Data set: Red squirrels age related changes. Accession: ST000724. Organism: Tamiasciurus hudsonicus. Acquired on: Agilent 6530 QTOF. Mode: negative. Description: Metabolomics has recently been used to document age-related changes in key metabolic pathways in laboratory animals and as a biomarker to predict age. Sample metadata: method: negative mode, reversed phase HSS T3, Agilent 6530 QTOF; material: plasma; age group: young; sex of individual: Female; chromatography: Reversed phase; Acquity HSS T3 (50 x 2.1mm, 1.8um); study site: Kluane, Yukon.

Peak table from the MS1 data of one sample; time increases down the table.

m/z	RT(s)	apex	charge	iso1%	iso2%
712.525	1483	2.0e3	1	53	-
871.559	1483	1.9e3	-	-	-
563.301	1483	1.5e3	-	-	-
305.183	1483	1.3e3	-	-	-
307.194	1483	1.3e3	-	-	-
763.572	1483	2.9e3	-	-	-
98.939	1483	2.8e3	-	-	-
906.599	1483	2.7e3	1	68	-
591.460	1483	2.3e3	1	48	-
691.529	1483	2.3e3	1	45	29
860.420	1483	1.8e3	-	-	-
530.272	1483	1.7e3	-	-	-
908.572	1484	4.3e3	1	62	27
134.892	1484	3.4e3	-	-	-
504.252	1484	3.3e3	1	39	37
134.865	1484	3.1e3	-	-	-
512.282	1484	2.7e3	-	-	-
128.950	1484	2.7e3	-	-	-
690.510	1484	2.5e3	-	-	-
488.280	1484	2.4e3	-	-	-
566.250	1484	2.0e3	-	-	-
552.268	1484	1.7e3	-	-	-
513.285	1484	1.7e3	-	-	-
851.625	1484	1.4e3	-	-	-
633.471	1484	1.4e3	1	60	-
787.567	1484	1.3e3	-	-	-
738.625	1484	4.9e3	1	50	-
914.536	1484	1.5e3	-	-	-
819.628	1485	6.7e3	-	-	-
846.552	1485	5.5e3	1	52	22
658.562	1485	3.1e3	1	36	-
618.524	1485	2.8e3	1	37	45
786.568	1485	2.5e3	-	-	-
677.437	1485	1.1e3	-	-	-
174.955	1486	4.3e3	-	-	-
902.525	1487	1.2e3	1	83	-
874.537	1487	1.8e3	1	52	-
952.549	1488	2.2e3	1	64	-
159.947	1488	2.1e3	-	-	-
171.946	1488	1.7e3	-	-	-
207.051	1488	1.2e3	-	-	-
163.898	1489	2.1e3	-	-	-
586.499	1489	2.8e3	1	36	35
845.567	1489	2.0e3	-	-	-
990.561	1489	1.5e3	1	55	-
922.578	1490	5.3e3	1	54	22
880.580	1490	3.2e3	1	36	-
231.931	1490	2.7e3	-	-	-
362.946	1490	2.1e3	1	32	-
134.889	1490	1.7e3	-	-	-
836.580	1490	1.5e3	-	-	-
136.894	1490	1.3e3	-	-	-
164.925	1490	1.2e3	-	-	-
173.959	1490	5.0e3	-	-	-
203.972	1490	1.9e3	-	-	-
119.909	1490	1.6e3	-	-	-
115.956	1490	1.5e3	-	-	-
102.944	1490	1.4e3	-	-	-
870.563	1490	1.4e3	1	60	-
136.862	1490	1.2e3	-	-	-
801.612	1491	3.5e3	-	-	-
940.549	1491	2.2e3	-	-	-
148.929	1491	1.2e3	-	-	-
760.529	1492	7.5e3	1	50	19
788.581	1493	7.7e3	1	55	-
857.527	1494	2.5e3	-	-	-
848.461	1494	1.2e3	-	-	-
890.524	1495	2.5e3	1	66	29
686.515	1495	1.3e3	1	52	-
496.285	1495	1.8e3	-	-	-
808.586	1495	1.5e3	-	-	-
515.291	1495	1.4e3	-	-	-
367.358	1496	5.0e3	1	25	-
435.347	1496	2.4e3	-	-	-
798.551	1496	1.6e3	1	36	-
876.514	1496	1.2e3	1	55	-
792.532	1497	2.3e3	-	-	-
825.576	1497	1.6e3	-	-	-
826.568	1497	1.3e3	-	-	-
864.533	1497	1.2e3	-	-	-
940.552	1497	2.8e3	1	50	24
863.549	1497	1.7e3	-	-	-
934.536	1497	1.4e3	1	57	-
226.978	1497	1.4e3	-	-	-
777.604	1497	1.3e3	-	-	-
231.931	1498	3.2e3	-	-	-
134.866	1498	2.2e3	-	-	-
134.890	1498	1.6e3	-	-	-
103.937	1498	1.2e3	-	-	-
828.575	1498	4.9e3	1	54	-
134.869	1498	2.2e3	-	-	-
119.908	1499	1.9e3	-	-	-
132.940	1499	1.3e3	-	-	-
803.565	1499	1.2e3	-	-	-
946.579	1499	6.5e3	1	52	22
868.565	1499	5.0e3	1	52	59
906.585	1499	3.5e3	1	54	19
163.897	1499	3.0e3	-	-	-
203.972	1499	1.9e3	1	19	-
936.552	1499	1.2e3	1	51	52
